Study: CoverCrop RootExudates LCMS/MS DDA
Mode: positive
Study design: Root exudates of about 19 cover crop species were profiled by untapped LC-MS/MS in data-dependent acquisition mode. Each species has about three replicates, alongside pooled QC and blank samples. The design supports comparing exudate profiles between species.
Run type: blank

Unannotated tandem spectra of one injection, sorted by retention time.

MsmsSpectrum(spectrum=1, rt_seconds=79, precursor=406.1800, mz=[97.0353,142.1182,163.0778,203.0594,226.1419,231.9442,242.0541,244.1532,244.1686,245.1628,259.0086,262.1745,316.1896,324.9661,329.0679,388.2049,392.3961], RelativeIntensity=[659,903,756,732,1464,439,610,10000,3044,2585,488,439,1537,707,512,1927,585])

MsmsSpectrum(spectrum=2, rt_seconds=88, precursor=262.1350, mz=[83.0164,96.0460,97.0320,112.1116,112.1208,115.0398,126.0548,127.0354,127.0435,127.0508,136.1180,144.0645,144.0724,145.0467,145.0548,162.0772,178.1244,200.1318,226.1491,244.1553,245.1578], RelativeIntensity=[201,1093,827,316,265,707,438,764,650,243,338,1320,713,225,572,457,201,232,1083,10000,829])

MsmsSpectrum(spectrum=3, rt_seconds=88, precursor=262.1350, mz=[84.0449,96.0436,97.0298,100.1158,102.0574,112.1155,127.0389,144.0636,144.0735,145.0502,162.0727,162.0812,163.0828,226.1344,226.1471,227.1466,244.1539,245.1655], RelativeIntensity=[374,1059,1615,202,339,788,1276,1455,1385,279,582,429,266,512,1362,253,10000,1096])

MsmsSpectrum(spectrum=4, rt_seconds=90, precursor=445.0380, mz=[150.9611,152.0551,152.0608,181.0585,198.9742,209.0077,209.0161,210.0467,234.9823,248.9918,253.0009,254.0105,254.0628,256.9030,259.0215,265.0608,267.9248,268.9717,295.8978,305.0763,305.0921,346.9670,347.0802,350.9937,351.9927,369.0180,409.1689,428.0706], RelativeIntensity=[730,682,320,344,301,415,329,272,286,372,10000,1031,286,315,773,387,401,272,859,1204,1045,286,344,544,358,358,315,301])

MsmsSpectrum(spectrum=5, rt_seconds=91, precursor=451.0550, mz=[138.9733,219.0431,237.0388,241.0063,241.0142,259.0151,259.0294,260.0137], RelativeIntensity=[240,264,1857,983,349,10000,1810,381])

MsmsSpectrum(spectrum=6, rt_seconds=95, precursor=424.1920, mz=[112.1162,144.0649,226.1470,244.1550,245.1618,406.2088,407.2160], RelativeIntensity=[233,282,425,10000,1092,4709,672])

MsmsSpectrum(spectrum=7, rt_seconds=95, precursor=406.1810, mz=[97.0171,100.1124,144.0632,171.0485,178.1258,215.0435,226.1468,226.1606,227.1472,228.0343,244.1534,245.1498,245.1667,245.1757,247.0167,248.1712,253.0028,274.9857,325.9349], RelativeIntensity=[261,311,201,221,251,432,261,371,241,221,10000,432,1821,577,231,211,281,365,241])

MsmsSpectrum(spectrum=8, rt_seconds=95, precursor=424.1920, mz=[178.1237,226.1426,244.1551,245.1606,388.2010,406.2075,407.2156], RelativeIntensity=[203,338,10000,1293,234,4285,535])

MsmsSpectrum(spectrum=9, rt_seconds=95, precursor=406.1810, mz=[83.0860,110.0643,112.1120,113.1191,144.0660,147.9654,162.0713,168.9245,173.0925,219.9420,224.9090,226.1441,226.1550,232.8513,244.1557,245.1510,245.1676,249.0422,251.1482,258.9204,270.0948,274.9828,276.9408,278.9911,344.1469,344.9969,348.0422], RelativeIntensity=[298,547,829,464,348,1045,763,481,448,348,332,716,1078,398,10000,975,1498,348,547,365,531,398,332,298,315,613,414])

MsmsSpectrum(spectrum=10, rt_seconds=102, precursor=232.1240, mz=[55.0441,60.0404,72.0393,72.0426,74.0532,83.0853,83.0931,85.0243,85.0318,86.0591,97.0272,114.0575,115.0541,132.0645,132.0721,133.0469,134.0958,142.0294,146.0847,154.1275,180.0334,196.1357,197.1394,214.1463,215.1461], RelativeIntensity=[742,393,437,604,568,1747,1572,393,393,524,502,4695,590,8018,2336,415,437,1113,524,1048,393,568,786,10000,4431])

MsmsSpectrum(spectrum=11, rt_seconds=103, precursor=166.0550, mz=[77.0349,79.0514,79.9608,80.0508,81.0505,84.0086,84.9601,91.0543,102.0441,103.0546,103.0609,105.0651,107.0494,118.0629,118.0690,120.0823,121.0915,124.0733], RelativeIntensity=[259,274,288,259,706,259,3848,620,274,6519,2292,331,346,218,818,10000,648,288])

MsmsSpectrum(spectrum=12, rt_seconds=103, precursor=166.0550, mz=[77.0450,79.0520,84.9262,84.9594,84.9671,91.0561,93.0731,97.0568,103.0569,107.0541,118.0667,120.0756,120.0823,121.0828,121.0889], RelativeIntensity=[891,291,291,3748,1865,680,793,340,10000,308,356,1115,5986,1749,2018])

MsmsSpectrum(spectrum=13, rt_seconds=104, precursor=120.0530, mz=[77.0405,78.0432,91.0540,93.0693,102.0442,102.0520,103.0556,104.0581,118.0559], RelativeIntensity=[7466,312,3606,344,1053,967,10000,295,328])

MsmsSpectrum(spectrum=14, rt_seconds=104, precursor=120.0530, mz=[60.9843,65.0396,77.0344,77.0389,77.0458,78.0445,84.9610,91.0546,92.0595,94.0602,103.0549,104.0557,118.0646], RelativeIntensity=[363,332,1349,4961,2014,379,379,4053,363,284,10000,616,616])

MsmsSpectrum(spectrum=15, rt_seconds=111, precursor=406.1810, mz=[97.0297,112.1097,112.1150,127.0345,127.0432,144.0644,226.1426,227.1552,243.7605,244.1537,244.1633,245.1509,245.1615,246.1938,254.1755], RelativeIntensity=[206,230,293,203,511,443,701,348,380,10000,5083,672,1096,206,243])

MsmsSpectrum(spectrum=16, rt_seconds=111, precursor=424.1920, mz=[162.0767,226.1459,244.1552,245.1611,406.2079,407.2149], RelativeIntensity=[239,873,10000,1013,4282,880])

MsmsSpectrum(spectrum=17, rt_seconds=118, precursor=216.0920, mz=[55.0525,55.0587,70.0281,71.0385,72.0495,74.0247,83.0828,83.0889,88.0387,90.0620,97.9396,114.0611,116.0245,116.0396,116.0750,117.0940,124.0425,134.0536,153.9947,156.1126,156.8642,162.1092,165.9077,172.1329,172.1404,173.0753,189.0712,198.1510], RelativeIntensity=[712,827,1135,385,346,4597,1637,4460,10000,500,346,539,827,2416,847,385,443,962,385,346,366,481,558,423,398,577,385,385])

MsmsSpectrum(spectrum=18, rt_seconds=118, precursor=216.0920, mz=[52.0598,55.0546,56.0569,56.0619,70.0308,71.0537,74.0243,81.0687,83.0877,84.0893,87.9733,88.0391,88.0480,88.0731,101.0261,116.0334,116.0728,117.0407,117.0698,122.0614,123.9840,134.0349,134.0541,134.0870,142.9069,171.0620,172.1314,174.0654], RelativeIntensity=[439,920,439,1362,835,835,10000,835,9229,505,439,8647,1743,527,439,989,923,461,439,439,1165,681,1714,1033,637,549,1011,1033])

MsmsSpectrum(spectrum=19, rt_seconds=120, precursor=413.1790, mz=[97.0393,108.0578,119.0556,123.0819,136.0669,143.1205,151.0803,152.0409,152.0491,155.0833,155.1057,177.8594,198.0959,209.1309,215.1524,221.8475,231.0306,233.1610,240.0075,244.1469,244.1617,246.0603,262.1545,262.1757,270.0556,278.0533,333.1833,339.1392], RelativeIntensity=[551,656,734,472,525,472,472,2166,10000,525,525,498,551,656,1049,551,525,472,1260,970,3599,525,1233,1653,472,787,1495,1783])

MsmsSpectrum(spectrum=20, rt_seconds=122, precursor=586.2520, mz=[85.0295,145.0481,226.1410,244.1563,245.1587,245.1682,262.1732,406.2085,568.2614,569.2702,569.6938], RelativeIntensity=[207,245,557,8320,672,249,464,978,10000,3079,235])

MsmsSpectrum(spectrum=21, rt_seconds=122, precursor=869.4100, mz=[305.0895,413.6614,446.1898,446.2073,446.2328,446.4419,447.1844,447.2133,448.2147,572.9249,608.0496,676.9392,688.0241,693.9822,707.0944,773.2336,805.2555], RelativeIntensity=[1010,505,5796,10000,941,478,505,1620,558,478,823,478,797,558,1461,478,1169])

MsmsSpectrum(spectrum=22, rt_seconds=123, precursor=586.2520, mz=[226.1459,227.1477,244.1572,245.1632,262.1721,406.2110,406.2289,550.2510,568.2631,569.2663], RelativeIntensity=[444,205,9565,931,378,652,311,372,10000,2539])

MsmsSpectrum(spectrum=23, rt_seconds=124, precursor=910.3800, mz=[244.1593,406.1986,464.0881,489.4198,510.0099,646.2224,695.2753,702.0887,817.1801,818.6013,821.2617,861.4652,892.3764,892.4115,893.3649,894.3680,910.3776], RelativeIntensity=[944,337,388,303,337,489,337,303,354,472,337,337,1956,439,337,337,10000])

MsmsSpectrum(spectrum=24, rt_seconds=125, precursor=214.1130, mz=[55.0544,68.0517,69.0342,70.0649,72.0444,72.0809,76.0373,79.0590,83.0840,83.0888,84.0442,84.0557,85.0291,85.0357,88.0405,96.0449,96.0882,98.0953,98.1057,110.0952,114.0527,114.0606,115.0525,124.1108,128.0306,132.0667,196.1263,196.1373], RelativeIntensity=[3193,1608,1776,1272,10000,936,720,672,4744,2460,1033,2016,7596,2813,1048,1416,1657,1849,4273,1105,7837,3852,720,864,888,7849,864,936])

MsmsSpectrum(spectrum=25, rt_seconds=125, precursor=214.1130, mz=[55.0550,55.0599,57.0235,69.0316,72.0431,72.0481,83.0869,84.0450,85.0273,85.0343,86.0601,96.0500,97.0264,98.0961,99.0475,101.0288,110.0995,114.0557,115.0386,115.0660,116.0723,123.9731,124.1204,132.0597,132.0659,132.0743,154.1319,196.1365], RelativeIntensity=[1538,1301,870,984,1943,2166,3420,1083,2717,3503,1935,935,821,1296,624,624,640,10000,1124,722,1067,755,739,1788,4829,1065,1034,689])

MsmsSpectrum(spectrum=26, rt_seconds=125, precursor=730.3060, mz=[244.1519,244.1615,245.1652,262.1694,335.0317,406.2059,433.1255,444.3764,586.6096,599.9875,611.5223,614.0767,666.0849,728.2103,730.3128], RelativeIntensity=[1472,552,607,1048,497,1351,579,634,828,1186,579,497,552,524,10000])

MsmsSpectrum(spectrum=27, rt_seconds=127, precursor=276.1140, mz=[69.0285,83.0867,96.0429,96.0490,96.0541,97.0320,112.0399,114.0558,124.0845,140.0380,141.0161,142.0419,142.1285,143.0130,147.0335,158.0435,159.0528,176.0498,176.0578,177.0624,178.1289,190.0533,222.1170,240.1253,241.1296,258.1334,258.1453,259.1391], RelativeIntensity=[1025,1375,10000,8599,2515,3203,908,908,1514,2306,978,768,1025,652,1281,7754,994,1088,2312,722,2817,699,3145,7974,976,5122,4404,638])

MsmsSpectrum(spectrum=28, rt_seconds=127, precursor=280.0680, mz=[82.0695,84.0463,117.0665,121.0851,123.0065,124.0353,129.0629,135.9139,142.1405,146.0266,149.0617,155.0897,163.0022,164.9012,180.0316,182.0841,189.0538,191.9539,193.0861,201.0461,201.0546,202.0302,202.0523,203.0535,207.9880,210.0865,235.1250,251.1043], RelativeIntensity=[706,565,537,2062,1017,621,537,565,734,734,819,1045,508,1102,508,706,649,565,565,5796,2263,565,10000,2231,763,565,1130,593])

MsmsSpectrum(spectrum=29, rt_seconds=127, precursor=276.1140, mz=[55.0576,71.0123,84.0380,96.0443,97.0242,97.0296,99.0153,101.0224,101.0442,112.1168,121.0660,140.0400,148.0658,149.0135,158.0453,171.9468,176.0549,176.0654,177.0613,178.1239,179.1286,200.0355,240.1194,240.1320,241.1210,258.1326,258.1416,259.1421], RelativeIntensity=[747,343,488,10000,509,1643,370,330,356,515,370,1704,753,713,6914,343,984,687,594,2244,594,343,4146,4023,403,6777,2949,634])

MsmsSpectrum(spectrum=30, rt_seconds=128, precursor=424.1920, mz=[226.1444,244.1550,245.1584,388.1964,406.2077,407.2115], RelativeIntensity=[892,10000,1168,203,4521,757])

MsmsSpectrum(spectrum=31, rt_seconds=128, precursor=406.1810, mz=[144.0634,162.0782,226.1447,244.1550,245.1611], RelativeIntensity=[202,213,877,10000,1072])

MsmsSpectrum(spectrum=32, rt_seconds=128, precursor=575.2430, mz=[70.0677,152.0474,190.0532,216.1258,226.0842,244.1560,257.9709,259.9685,295.0983,300.1664,363.9684,388.1975,406.1579,406.2066,407.2100,415.1513,424.2175,424.2392,425.2266,425.2474,449.0320,456.0178,464.2050,472.9738,480.0714,501.1693,532.6875,569.1503], RelativeIntensity=[555,6748,479,939,575,1763,460,1456,479,517,632,460,632,10000,3008,824,7617,1537,1858,441,1265,709,421,632,517,843,479,728])

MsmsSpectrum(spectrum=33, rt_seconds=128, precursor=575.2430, mz=[108.0561,108.0618,152.0484,187.0710,187.1064,232.1541,232.1638,243.0170,244.1555,245.1252,245.1602,259.0732,264.0691,267.0329,284.0254,297.1996,346.0951,388.1027,406.2075,407.2119,422.1319,424.2219,424.2475,425.2250,530.7588,558.2369,571.1508,571.5366], RelativeIntensity=[1144,428,6904,553,363,329,381,346,1230,657,692,501,432,381,432,432,709,381,10000,470,346,5010,440,1122,640,432,536,363])

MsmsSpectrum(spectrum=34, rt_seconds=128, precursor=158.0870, mz=[53.0410,55.0541,56.0572,68.0531,70.0710,72.0831,72.9381,72.9858,76.0348,76.0459,81.0693,83.0880,84.0936,112.0737,115.0490,130.0716,144.0591], RelativeIntensity=[384,10000,729,345,460,384,384,748,709,1169,345,8545,441,364,345,633,460])

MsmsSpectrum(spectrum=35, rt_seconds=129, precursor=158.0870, mz=[53.0389,55.0545,55.0755,72.9429,72.9834,72.9865,79.0559,82.0778,83.0866,83.0917,111.0422,112.0455,117.8885,140.0740,143.0797], RelativeIntensity=[445,10000,320,1460,322,983,356,944,8965,3286,320,410,320,320,338])

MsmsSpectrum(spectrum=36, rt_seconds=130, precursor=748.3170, mz=[226.1438,231.0583,244.1542,406.1984,406.2129,590.1628,730.3160,731.2638,731.3209,748.3279], RelativeIntensity=[372,225,1909,437,454,276,9717,282,3325,10000])

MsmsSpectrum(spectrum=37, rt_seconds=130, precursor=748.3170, mz=[244.1476,244.1619,245.1626,262.1645,406.2134,568.2624,568.2750,712.2687,712.2987,730.3151,731.3226,732.2767,748.3254], RelativeIntensity=[1241,865,220,341,986,424,203,280,209,10000,2656,389,6050])

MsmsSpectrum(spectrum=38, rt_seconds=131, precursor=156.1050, mz=[53.0368,56.0483,72.9416,83.0107,85.0281,93.0403,109.0275,109.0326,111.0440,116.0606,130.0705], RelativeIntensity=[546,575,575,546,1379,718,546,747,10000,776,2271])

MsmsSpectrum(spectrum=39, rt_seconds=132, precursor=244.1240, mz=[69.0328,82.0367,82.9529,83.0152,83.0880,83.0918,84.0463,84.0528,85.0318,96.0470,97.0300,112.1158,112.9741,114.0577,115.0380,115.0445,116.0764,127.0430,127.0606,144.0564,144.0645,144.0786,149.0102,162.0757,181.0904,185.0924,200.1227,226.1485], RelativeIntensity=[2258,744,1036,1249,860,990,1143,930,1488,2098,10000,797,1010,876,1902,4263,2471,1461,797,1135,2454,1276,1063,1143,823,797,1196,1032])

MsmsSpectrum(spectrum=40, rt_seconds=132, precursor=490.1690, mz=[120.0818,126.0645,143.0528,144.0774,145.0478,149.0189,166.0851,166.0953,169.0528,178.0880,228.1193,244.0941,244.1051,246.1280,264.1156,264.1260,265.1183,287.2632,292.1180,293.1242,310.1334,311.1315,329.0777,329.0897,424.1458,427.8758,455.2597,463.1291], RelativeIntensity=[349,774,325,312,462,312,1181,1615,312,924,412,1384,741,653,663,1089,362,524,5454,475,10000,635,1412,698,349,387,412,337])

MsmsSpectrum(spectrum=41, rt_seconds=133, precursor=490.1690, mz=[85.0306,97.0306,120.0820,126.0565,132.0817,166.0865,176.9720,178.0859,244.0934,244.1145,247.1148,264.0858,264.1237,264.1340,282.1404,284.1183,292.1223,293.1290,310.1305,311.1302,311.1410,323.1319,329.0841,351.1638,365.0871,404.1795,455.1699,473.1784], RelativeIntensity=[555,1003,726,427,395,1503,512,470,491,673,459,406,2773,846,640,427,10000,555,9189,757,1890,1163,1613,384,309,726,320,416])

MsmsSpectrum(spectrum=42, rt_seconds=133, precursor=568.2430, mz=[128.0728,178.1241,180.0806,208.1383,224.1029,226.1391,226.1473,244.1533,244.1663,244.1815,245.1435,245.1619,245.1751,256.9318,262.1700,263.1725,286.1704,295.0276,354.1205,370.1872,386.1229,388.1921,393.9957,406.2128,410.1375,464.1077,532.2504,550.2522], RelativeIntensity=[833,1860,695,1166,778,1173,3240,10000,3760,778,806,1500,778,1139,8081,1555,695,1361,917,1166,833,614,1055,1083,917,639,833,5166])

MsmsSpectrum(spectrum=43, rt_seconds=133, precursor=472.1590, mz=[96.0511,97.0291,98.0630,103.0586,120.0797,127.0407,132.0797,132.0849,144.0602,166.0856,178.0827,186.0909,209.0682,244.0933,245.1066,264.1198,264.1300,270.0479,279.1005,291.0189,292.1178,292.1273,293.1310,310.1310,311.0740,311.1354,410.1645,426.1805], RelativeIntensity=[1440,690,2012,811,1711,781,715,1054,690,3091,1201,1230,870,2312,1021,3401,3064,720,781,1230,10000,2678,1230,5815,1171,1351,1801,2101])

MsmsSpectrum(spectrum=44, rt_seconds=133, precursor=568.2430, mz=[81.0363,127.0393,178.1247,179.1323,208.0999,208.1400,226.1416,226.1503,226.1578,228.1635,240.0843,244.1579,262.1676,263.1714,349.1531,380.1160,388.1907,406.2113,451.0719,461.0102,477.0725,478.0923,524.1751,550.2416,550.2582,551.2387,551.2570,561.6105], RelativeIntensity=[438,387,1396,707,387,558,1438,1473,421,421,421,10000,1420,1027,438,589,976,1935,387,438,421,404,438,2499,1474,821,2422,471])

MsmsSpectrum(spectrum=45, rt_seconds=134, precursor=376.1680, mz=[84.0436,110.0409,112.1122,123.0147,136.0765,137.0674,138.0560,144.0792,171.0095,177.0416,189.0850,195.0348,216.1051,216.9620,227.1414,234.0964,244.1528,244.1693,245.1049,245.1609,247.0565,255.1271,258.9919,259.1046,259.8428,318.0791,335.1457,336.1082], RelativeIntensity=[616,862,739,591,616,665,665,591,566,566,665,616,886,862,665,739,10000,1669,911,1995,689,837,616,714,566,689,689,616])

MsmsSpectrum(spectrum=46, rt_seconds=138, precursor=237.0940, mz=[56.9663,81.0810,91.0571,103.0514,103.0570,108.9605,111.0460,117.0603,118.9190,120.0819,121.0881,121.0994,124.8986,128.0013,128.0455,132.0668,136.9303,138.0630,149.0627,152.0712,174.0791,174.1213,178.0228,180.0730,191.0664,192.0904,220.0727,221.1149], RelativeIntensity=[695,484,611,905,721,947,505,547,737,10000,526,632,737,526,505,632,842,674,505,1031,526,547,547,1263,526,526,526,526])

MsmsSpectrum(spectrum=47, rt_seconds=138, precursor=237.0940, mz=[92.9637,103.0496,103.0586,112.0779,114.9543,118.0672,120.0808,121.0831,121.0873,122.0606,124.0727,130.0251,131.0445,132.9128,135.0627,136.9816,137.0470,138.0564,146.0932,148.0514,149.1192,152.1122,159.0756,166.0909,171.0358,187.0270,213.0933,220.0634], RelativeIntensity=[429,816,902,472,1439,472,10000,1975,959,515,408,472,558,880,580,429,429,773,923,515,451,558,408,966,601,515,429,515])

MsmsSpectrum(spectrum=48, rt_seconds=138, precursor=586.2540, mz=[85.0318,97.0160,112.1184,113.1121,145.0520,163.0623,172.1318,198.1218,226.1483,244.1558,245.1640,262.1629,309.1933,329.8370,330.1141,336.0637,359.0556,395.1231,395.2772,406.2116,440.1337,441.1188,507.2542,524.1962,568.2631,569.0175,569.2599,586.2468], RelativeIntensity=[851,417,504,452,347,973,347,538,1129,5278,382,1494,677,382,556,347,1650,347,660,365,365,347,365,573,10000,417,712,764])

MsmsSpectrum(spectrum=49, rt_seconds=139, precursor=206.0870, mz=[78.0319,79.0444,80.0506,83.0934,105.0685,106.0150,107.0332,119.0605,119.9881,120.0457,123.0130,123.0652,124.0415,125.0415,125.9845,145.0983,146.0706,147.0436,147.0816,148.0426,160.0755,160.1107,161.1124,170.1147,178.0670,178.0881,178.1196,179.1042], RelativeIntensity=[1541,700,820,540,420,460,540,620,420,500,420,520,10000,460,420,540,941,480,460,420,1000,920,540,440,1080,440,700,1041])

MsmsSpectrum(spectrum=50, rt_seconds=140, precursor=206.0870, mz=[55.0545,55.0598,73.0658,78.0281,78.0351,80.0479,80.0531,81.0594,91.0565,95.0572,96.0439,106.0362,107.0657,110.0761,110.1001,117.0594,118.0416,119.0516,124.0414,125.0417,125.0760,146.0697,146.0982,148.0808,163.0999,188.0862,189.0001,191.0887], RelativeIntensity=[990,452,688,1002,1163,796,503,581,473,602,839,1140,775,452,1054,1292,559,538,10000,646,452,990,452,559,710,581,473,516])

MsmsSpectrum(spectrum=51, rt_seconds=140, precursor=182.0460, mz=[55.9290,56.9359,56.9430,56.9459,77.0411,81.0462,81.0540,91.0499,96.9700,97.9684,98.9385,98.9644,99.9348,99.9398,100.9315,103.0258,108.0456,109.0301,109.0870,110.0654,124.8958,126.0418,136.0341,136.9941,137.0446,147.0121,154.0626,164.0430], RelativeIntensity=[474,527,606,2003,580,527,1370,500,474,10000,527,1533,950,1522,2844,1290,474,1317,1106,474,632,685,527,1265,1106,606,527,527])
